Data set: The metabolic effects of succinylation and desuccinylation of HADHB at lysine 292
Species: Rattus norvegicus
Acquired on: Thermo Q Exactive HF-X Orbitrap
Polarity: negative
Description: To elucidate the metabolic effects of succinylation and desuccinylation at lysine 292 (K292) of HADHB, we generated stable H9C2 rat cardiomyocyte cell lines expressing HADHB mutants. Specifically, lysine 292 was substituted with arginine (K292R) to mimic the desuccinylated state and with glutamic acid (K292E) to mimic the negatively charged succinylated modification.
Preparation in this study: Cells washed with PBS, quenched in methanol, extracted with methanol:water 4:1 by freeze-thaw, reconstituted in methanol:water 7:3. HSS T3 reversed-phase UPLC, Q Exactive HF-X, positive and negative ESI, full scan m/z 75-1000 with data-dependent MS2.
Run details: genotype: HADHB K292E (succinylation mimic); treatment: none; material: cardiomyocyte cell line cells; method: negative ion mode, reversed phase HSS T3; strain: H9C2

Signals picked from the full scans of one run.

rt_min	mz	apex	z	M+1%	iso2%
5.02	243.1233	8.6e5	-	-	-
5.02	163.0392	7.1e5	-	-	-
5.03	211.0964	1.4e6	-	-	-
5.03	167.1065	7.8e5	-	-	-
5.03	208.9301	7.7e5	-	-	-
5.03	212.9271	6.3e5	-	-	-
5.03	299.0059	4.9e5	-	-	-
5.03	191.0553	4.7e5	-	-	-
5.03	94.9893	4.5e5	-	-	-
5.04	158.0599	1.6e6	-	-	-
5.04	151.0248	9.6e5	-	-	-
5.04	351.1365	5.9e5	-	-	-
5.04	338.0477	4.9e5	-	-	-
5.04	239.0896	4.6e5	-	-	-
5.04	174.1206	4.4e5	-	-	-
5.05	160.0518	2.9e6	-	-	-
5.05	148.0153	2.3e6	-	-	-
5.05	192.9445	1.6e6	-	-	-
5.05	151.0503	9.3e5	-	-	-
5.05	157.0496	7.2e5	-	-	-
5.05	159.0445	7.0e5	-	-	-
5.05	259.0552	6.3e5	-	-	-
5.05	282.2514	5.7e5	-	-	-
5.05	209.0665	5.2e5	-	-	-
5.05	175.0391	5.1e5	-	-	-
5.05	529.9420	5.0e5	-	-	-
5.05	303.0841	4.7e5	-	-	-
5.05	108.9009	4.4e5	-	-	-
5.07	217.0023	3.7e6	1	10	-
5.07	227.1279	3.7e6	1	14	-
5.07	127.0751	3.1e6	-	-	-
5.07	301.0696	1.7e6	-	-	-
5.07	279.1213	1.5e6	-	-	-
5.07	237.1111	1.4e6	-	-	-
5.07	257.0582	1.4e6	-	-	-
5.07	262.1707	1.0e6	-	-	-
5.07	357.2221	9.1e5	-	-	-
5.07	586.2409	8.7e5	-	-	-
5.07	85.0283	8.2e5	-	-	-
5.07	450.2077	7.7e5	-	-	-
5.07	141.0547	6.8e5	-	-	-
5.07	153.1276	5.9e5	-	-	-
5.07	97.0284	5.3e5	-	-	-
5.07	199.1231	5.2e5	-	-	-
5.07	289.1009	4.8e5	-	-	-
5.07	509.2843	4.6e5	-	-	-
5.07	139.0392	4.5e5	-	-	-
5.07	474.2271	4.5e5	-	-	-
5.08	195.1016	3.6e6	1	14	-
5.08	547.9580	1.8e6	-	-	-
5.08	287.1510	1.5e6	-	-	-
5.08	223.0182	1.1e6	-	-	-
5.08	134.0057	8.8e5	-	-	-
5.08	195.0652	8.3e5	-	-	-
5.08	191.0708	5.9e5	-	-	-
5.08	181.0858	5.6e5	-	-	-
5.08	155.0337	5.4e5	-	-	-
5.08	263.8767	4.9e5	-	-	-
5.08	111.0440	4.8e5	-	-	-
5.08	83.0352	4.3e5	-	-	-
5.08	183.9686	4.3e5	-	-	-
5.09	386.2111	4.4e6	1	18	-
5.09	164.0168	2.0e6	-	-	-
5.09	377.0363	1.8e6	-	-	-
5.09	269.0881	1.4e6	-	-	-
5.09	285.1704	6.1e5	-	-	-
5.09	273.4743	5.5e5	-	-	-
5.10	348.1434	5.7e6	1	16	-
5.10	187.1334	1.6e6	-	-	-
5.10	818.5950	1.1e6	-	-	-
5.10	490.2199	1.1e6	-	-	-
5.12	524.2410	3.4e6	1	31	-
5.12	306.0761	2.9e6	1	15	-
5.12	154.9895	2.3e6	-	-	-
5.12	502.1130	1.4e6	-	-	-
5.12	253.0533	1.3e6	-	-	-
5.12	83.0239	1.0e6	-	-	-
5.12	294.4803	1.0e6	-	-	-
5.12	193.0325	8.1e5	-	-	-
5.12	261.9611	5.1e5	-	-	-
5.13	139.0754	1.7e6	-	-	-
5.13	207.1022	5.8e5	-	-	-
5.14	265.1072	2.1e6	-	-	-
5.14	702.2469	7.3e5	-	-	-
5.14	293.0968	7.2e5	-	-	-
5.14	97.0647	4.4e5	-	-	-
5.15	570.1973	8.3e5	-	-	-
5.15	178.0264	5.4e5	-	-	-
5.15	151.0755	4.5e5	-	-	-
5.17	362.1616	2.6e6	-	-	-
5.17	514.2818	7.9e5	-	-	-
5.17	257.1756	7.6e5	-	-	-
5.18	340.1530	4.5e6	1	15	-
5.18	324.1782	4.0e6	1	18	-
5.18	264.1572	2.4e6	-	-	-
5.18	300.1355	2.3e6	-	-	-
5.18	225.1486	2.3e6	-	-	-
5.18	362.1357	1.5e6	-	-	-
5.18	203.0739	1.0e6	-	-	-
5.18	243.1578	6.5e5	-	-	-
5.18	119.0491	6.4e5	-	-	-
5.18	182.0445	6.1e5	-	-	-
5.18	313.1113	5.9e5	-	-	-
5.18	254.0304	5.9e5	-	-	-
5.18	224.1651	5.9e5	-	-	-
5.18	305.1716	5.3e5	-	-	-
5.18	243.1607	5.0e5	-	-	-
5.18	234.1578	4.2e5	-	-	-
5.19	818.5846	1.2e6	-	-	-
5.19	273.1707	9.9e5	-	-	-
5.19	267.1227	5.8e5	-	-	-
5.19	235.1327	5.6e5	-	-	-
5.19	161.0358	5.3e5	-	-	-
5.19	638.1877	4.6e5	-	-	-
5.19	83.0351	4.5e5	-	-	-
5.20	556.2156	1.3e6	-	-	-
5.20	247.0972	1.0e6	-	-	-
5.22	201.1483	2.8e6	-	-	-
5.22	590.2003	1.7e6	-	-	-
5.22	255.0686	1.5e6	-	-	-
5.22	283.1547	1.2e6	-	-	-
5.22	122.0237	8.1e5	-	-	-
5.22	271.1542	6.1e5	-	-	-
5.23	309.1004	6.8e5	-	-	-
5.23	343.2127	5.9e5	-	-	-
5.24	401.0857	3.8e6	1	24	-
5.24	450.1717	2.6e6	-	-	-
5.24	271.1181	1.2e6	-	-	-
5.24	221.1181	6.9e5	-	-	-
5.24	646.1890	6.6e5	-	-	-
5.24	176.0917	5.4e5	-	-	-
5.24	215.0529	4.9e5	-	-	-
5.25	227.1283	5.9e6	1	15	-
5.25	225.1123	1.8e6	-	-	-
5.25	183.1382	1.5e6	-	-	-
5.25	219.0657	1.1e6	-	-	-
5.25	580.2127	7.3e5	-	-	-
5.25	336.1272	6.2e5	-	-	-
5.25	249.1124	5.0e5	-	-	-
5.27	329.2324	3.7e6	-	-	-
5.27	165.0544	2.4e6	-	-	-
5.27	224.0281	1.8e6	-	-	-
5.27	225.0246	1.1e6	-	-	-
5.27	255.0545	1.1e6	-	-	-
5.28	241.1079	1.1e6	-	-	-
5.28	292.1585	9.8e5	-	-	-
5.28	524.9291	4.5e5	-	-	-
5.29	267.1601	2.3e6	-	-	-
5.29	172.1417	9.3e5	-	-	-
5.29	290.1963	8.1e5	-	-	-
5.29	716.2680	7.9e5	2	60	-
5.29	792.5683	4.8e5	-	-	-
5.30	231.0636	5.4e6	1	11	-
5.30	171.9795	2.6e6	-	-	-
5.30	338.1781	1.6e6	-	-	-
5.30	207.0654	1.2e6	-	-	-
5.30	207.0193	1.1e6	-	-	-
5.30	344.1887	8.8e5	-	-	-
5.30	330.2354	7.2e5	-	-	-
5.30	269.0192	6.9e5	-	-	-
5.32	301.0049	1.7e6	-	-	-
5.32	173.9769	9.6e5	-	-	-
5.32	244.1005	4.4e5	-	-	-
5.32	323.0276	4.3e5	-	-	-
5.33	443.1698	1.1e6	-	-	-
5.33	378.9925	6.6e5	-	-	-
5.33	766.5317	6.4e5	-	-	-
5.33	127.0502	4.5e5	-	-	-
5.33	301.2013	4.5e5	-	-	-
5.34	187.1335	4.6e6	-	-	-
5.34	265.1076	1.4e6	-	-	-
5.34	251.0939	1.3e6	-	-	-
5.34	600.3259	8.1e5	-	-	-
5.34	159.0445	8.1e5	-	-	-
5.34	119.0853	7.4e5	-	-	-
5.34	191.0708	6.0e5	-	-	-
5.34	597.3056	5.2e5	-	-	-
5.35	522.1964	5.4e6	1	29	-
5.35	245.0787	2.0e6	-	-	-
5.37	207.1383	2.5e6	-	-	-
5.37	239.1288	1.7e6	-	-	-
5.37	326.1412	7.5e5	-	-	-
5.37	127.1119	7.4e5	-	-	-
5.37	102.0550	6.6e5	-	-	-
5.37	223.0179	6.0e5	-	-	-
5.37	423.2645	4.5e5	-	-	-
5.38	261.1130	2.7e6	-	-	-
5.38	217.1431	1.7e6	-	-	-
5.38	488.2437	1.4e6	1	36	-
5.38	373.1299	1.0e6	-	-	-
5.38	215.1070	8.3e5	-	-	-
5.38	654.7648	8.2e5	2	80	-
5.38	235.1443	7.3e5	-	-	-
5.38	434.1301	6.7e5	-	-	-
5.38	163.1116	6.7e5	-	-	-
5.38	160.9553	6.5e5	-	-	-
5.38	189.1124	6.2e5	-	-	-
5.38	232.1332	6.2e5	-	-	-
5.38	273.1280	5.6e5	-	-	-
5.38	235.0974	4.9e5	-	-	-
5.39	304.1549	2.3e6	-	-	-
5.39	179.0699	1.6e6	-	-	-
5.39	141.0701	1.1e6	-	-	-
5.39	257.1382	1.0e6	-	-	-
5.39	394.1322	8.1e5	-	-	-
5.39	201.0244	7.5e5	-	-	-
5.39	218.9615	6.8e5	-	-	-
5.39	233.1172	5.5e5	-	-	-
5.39	145.0607	4.8e5	-	-	-
5.40	272.0886	3.8e6	1	12	-
5.40	298.9934	2.3e6	-	-	-
5.40	304.0608	7.6e5	-	-	-
5.40	316.9784	5.1e5	-	-	-
5.42	269.1398	2.2e6	-	-	-
5.42	116.9371	5.8e5	-	-	-
5.42	195.1382	5.2e5	-	-	-
5.42	116.0422	4.5e5	-	-	-
5.43	285.1263	2.2e6	1	18	-
5.43	340.1583	1.8e6	-	-	-
5.43	179.1069	9.6e5	-	-	-
5.43	277.1442	7.4e5	-	-	-
5.43	253.1271	6.3e5	-	-	-
5.43	209.0664	6.3e5	-	-	-
5.43	253.0530	5.3e5	-	-	-
5.43	255.0531	5.1e5	-	-	-
5.43	88.9870	4.8e5	-	-	-
5.44	285.0259	1.4e6	-	-	-
5.44	320.1854	5.9e5	-	-	-
5.44	152.0016	5.3e5	-	-	-
5.44	347.0424	5.2e5	-	-	-
5.45	239.0375	9.1e5	-	-	-
5.45	297.1704	7.5e5	-	-	-
5.45	431.2274	6.7e5	-	-	-
5.45	347.0989	5.8e5	-	-	-
5.47	447.2794	5.7e6	1	37	33
5.47	471.3247	2.6e6	-	-	-
5.47	443.1692	1.5e6	-	-	-
5.47	472.3311	1.3e6	-	-	-
5.47	209.0844	1.2e6	-	-	-
5.47	234.1118	1.1e6	-	-	-
5.47	528.2973	9.5e5	-	-	-
5.47	180.0296	9.0e5	-	-	-
5.47	603.3135	5.8e5	-	-	-
5.47	83.0239	5.6e5	-	-	-
5.47	102.8251	4.8e5	-	-	-
5.48	493.3081	1.8e6	1	37	-
5.48	209.1177	1.7e6	-	-	-
5.48	196.8941	1.1e6	-	-	-
5.48	510.2854	1.0e6	-	-	-
5.48	324.2176	6.4e5	-	-	-
5.48	469.2609	4.5e5	-	-	-
5.48	330.2354	4.3e5	-	-	-
5.49	590.2009	4.1e6	1	29	-
5.49	143.0488	2.3e6	-	-	-
5.49	271.1542	5.1e5	-	-	-
5.50	263.1284	3.8e6	1	15	-
5.50	173.1170	3.5e6	1	13	-
5.50	602.3114	1.5e6	-	-	-
5.50	174.8861	5.0e5	-	-	-
5.50	167.1064	4.7e5	-	-	-
5.51	165.0910	2.3e6	-	-	-
5.51	211.0953	1.4e6	-	-	-
5.51	600.3179	9.6e5	-	-	-
5.51	359.1656	8.5e5	-	-	-
5.51	789.6183	4.7e5	-	-	-
5.51	156.0659	4.6e5	-	-	-
5.53	256.1912	3.5e6	-	-	-
5.53	155.1065	2.2e6	-	-	-
5.53	405.1042	1.6e6	-	-	-
5.53	489.2129	7.1e5	-	-	-
5.53	146.9648	6.0e5	-	-	-
5.53	558.2276	5.9e5	-	-	-
5.53	315.1260	5.7e5	-	-	-
5.53	158.1258	4.8e5	-	-	-
5.54	291.1227	5.3e6	1	21	-
5.54	345.0468	5.3e6	1	32	-
5.54	588.1880	8.6e5	-	-	-
5.54	287.1864	6.9e5	-	-	-
5.55	297.0885	2.5e6	-	-	-
5.55	125.0233	2.3e6	-	-	-
5.55	301.1648	1.6e6	-	-	-
5.55	716.2678	1.5e6	-	-	-
5.55	191.1070	1.2e6	-	-	-
5.55	392.1199	1.1e6	-	-	-
5.55	343.1153	1.1e6	-	-	-
5.55	106.9796	9.9e5	-	-	-
5.55	299.0856	7.8e5	-	-	-
5.55	179.9933	7.7e5	-	-	-
5.55	108.9008	5.2e5	-	-	-
5.55	375.1841	5.1e5	-	-	-
5.55	257.1757	4.7e5	-	-	-
5.55	126.0548	4.4e5	-	-	-
5.57	169.0856	2.8e6	-	-	-
5.57	207.0657	1.9e6	-	-	-
5.57	308.1985	1.2e6	-	-	-
5.57	223.0171	5.3e5	-	-	-
5.58	327.2165	5.8e6	1	20	-
5.58	234.9756	4.5e6	-	-	-
5.58	265.1075	1.3e6	-	-	-
5.58	323.1482	4.9e5	-	-	-
5.58	303.0836	4.6e5	-	-	-
5.58	187.0607	4.4e5	-	-	-
5.59	298.0469	2.2e6	-	-	-
5.59	179.0700	2.0e6	-	-	-
5.59	206.1168	9.6e5	-	-	-
5.59	159.9385	5.7e5	-	-	-
5.59	100.0029	5.2e5	-	-	-
5.59	363.1953	4.3e5	-	-	-
5.60	716.7622	8.4e5	-	-	-
5.60	481.1629	6.4e5	-	-	-
5.60	271.1903	5.8e5	-	-	-
5.60	275.1644	5.1e5	-	-	-
5.60	255.1227	4.7e5	-	-	-
5.60	205.0861	4.5e5	-	-	-
5.60	144.0439	4.3e5	-	-	-
5.62	215.1643	3.3e6	-	-	-
5.62	197.0602	2.4e6	-	-	-
5.62	305.0819	1.0e6	-	-	-
5.62	115.0026	8.2e5	-	-	-
5.63	236.9698	1.8e6	-	-	-
5.63	193.1227	7.8e5	-	-	-
5.63	275.2217	4.3e5	-	-	-
5.64	287.2221	2.8e6	1	15	-
5.64	231.1022	1.9e6	-	-	-
5.64	654.7638	1.4e6	-	-	-
5.64	437.2650	6.6e5	-	-	-
5.65	125.0961	2.6e6	-	-	-
5.65	221.1178	1.9e6	-	-	-
5.65	197.8074	1.5e6	-	-	-
5.65	373.0437	1.5e6	1	34	-
5.65	299.0251	1.5e6	-	-	-
5.65	236.1418	9.7e5	-	-	-
5.65	235.0970	7.7e5	-	-	-
5.65	297.1323	7.6e5	-	-	-
5.65	219.1050	7.2e5	-	-	-
5.65	544.2655	6.8e5	-	-	-
5.65	485.6824	6.3e5	-	-	-
5.65	520.2162	5.8e5	-	-	-
5.66	251.1131	3.6e6	-	-	-
5.66	314.1612	2.5e6	-	-	-
5.66	311.1338	1.0e6	-	-	-
5.66	210.9301	9.8e5	-	-	-
5.66	471.2588	5.8e5	-	-	-
5.66	427.0288	5.0e5	-	-	-
5.66	868.6106	4.9e5	-	-	-
5.66	191.0709	4.9e5	-	-	-
5.68	185.1541	2.0e6	-	-	-
5.68	194.0455	6.8e5	-	-	-
5.68	197.9094	5.8e5	-	-	-
5.68	195.9118	5.3e5	-	-	-
5.68	370.0194	4.3e5	-	-	-
5.69	187.1334	4.1e6	-	-	-
5.69	167.1067	1.6e6	-	-	-
5.69	436.2828	6.9e5	-	-	-
5.69	144.0291	5.3e5	-	-	-
5.69	191.0553	4.9e5	-	-	-
5.69	375.0235	4.8e5	-	-	-
5.69	130.0580	4.6e5	-	-	-
5.70	195.8100	1.2e6	-	-	-
5.70	232.1340	1.1e6	-	-	-
5.70	804.5711	7.2e5	-	-	-
5.70	110.0238	4.4e5	-	-	-
5.72	315.0568	5.4e6	1	24	17
5.72	351.0338	4.6e6	1	25	46
5.72	311.1848	2.5e6	1	24	-
5.72	224.0276	2.4e6	-	-	-
5.72	401.3012	2.0e6	-	-	-
5.72	225.0247	1.5e6	-	-	-
5.72	445.1842	1.3e6	-	-	-
5.72	498.2888	1.0e6	-	-	-
5.72	570.2846	8.6e5	-	-	-
5.72	505.2067	7.3e5	-	-	-
5.72	116.9369	6.6e5	-	-	-
5.72	280.1681	5.5e5	-	-	-
5.73	281.1394	1.3e6	-	-	-
5.73	180.1021	1.3e6	-	-	-
5.73	146.0363	1.2e6	-	-	-
5.73	481.3121	7.1e5	-	-	-
5.73	348.2756	6.9e5	-	-	-
5.73	285.1705	6.7e5	-	-	-
5.73	133.0647	5.5e5	-	-	-
5.73	177.9119	5.2e5	-	-	-
5.73	216.8533	4.9e5	-	-	-
5.73	195.1017	4.7e5	-	-	-
5.74	177.0916	4.2e6	-	-	-
5.74	87.0439	4.0e6	-	-	-
5.74	207.1383	1.9e6	-	-	-
5.74	304.2119	1.5e6	-	-	-
5.74	235.1337	1.5e6	-	-	-
5.74	201.9561	1.4e6	-	-	-
5.74	286.2010	1.0e6	-	-	-
5.74	199.8044	9.0e5	-	-	-
5.74	227.0299	8.5e5	-	-	-
5.74	501.2801	7.4e5	-	-	-
5.74	747.5710	6.2e5	-	-	-
5.74	133.0130	5.6e5	-	-	-
5.74	93.0335	4.6e5	-	-	-
5.75	153.0910	3.5e6	-	-	-
5.75	269.1212	3.0e6	-	-	-
5.75	546.2817	9.6e5	-	-	-
